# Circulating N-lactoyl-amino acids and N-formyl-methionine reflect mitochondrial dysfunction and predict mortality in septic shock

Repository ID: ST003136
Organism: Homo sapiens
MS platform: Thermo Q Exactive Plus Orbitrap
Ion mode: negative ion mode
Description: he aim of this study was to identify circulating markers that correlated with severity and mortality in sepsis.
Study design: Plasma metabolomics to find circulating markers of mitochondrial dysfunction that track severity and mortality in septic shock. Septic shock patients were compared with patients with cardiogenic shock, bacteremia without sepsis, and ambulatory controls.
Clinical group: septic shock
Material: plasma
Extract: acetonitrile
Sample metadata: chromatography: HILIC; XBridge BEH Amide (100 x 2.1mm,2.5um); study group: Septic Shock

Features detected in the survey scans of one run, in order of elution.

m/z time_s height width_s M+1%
221.083 154 1.8e5 9 -
76.970 154 1.7e5 13 -
179.038 154 1.7e5 25 -
286.604 154 1.7e5 13 -
496.273 154 1.5e5 15 -
304.614 154 1.4e5 11 -
427.180 154 1.4e5 7 -
97.030 154 1.4e5 13 -
465.322 154 1.3e5 10 -
256.629 154 1.3e5 5 -
315.041 154 1.3e5 23 -
530.310 154 1.3e5 12 -
214.094 154 1.1e5 14 -
527.268 154 1.1e5 14 -
229.145 154 1.0e5 7 -
106.059 154 7.4e4 7 -
471.242 155 7.6e5 12 -
229.081 155 6.7e5 9 24
596.287 155 6.1e5 13 31
289.135 155 5.0e5 11 -
297.614 155 4.9e5 11 -
283.191 155 4.4e5 11 -
336.159 155 4.3e5 9 -
206.082 155 4.2e5 14 -
79.957 155 3.9e5 9 -
103.015 155 3.1e5 9 -
513.898 155 3.0e5 12 -
248.165 155 2.9e5 11 -
510.253 155 2.2e5 13 -
72.282 155 2.0e5 12 -
213.086 155 1.8e5 7 -
72.219 155 1.6e5 11 -
232.028 155 1.4e5 8 -
327.154 155 1.3e5 8 -
461.185 155 1.3e5 13 -
115.944 155 1.2e5 13 -
196.994 155 1.2e5 9 -
737.932 155 1.1e5 11 -
167.035 155 1.1e5 24 -
166.059 155 8.7e4 7 -
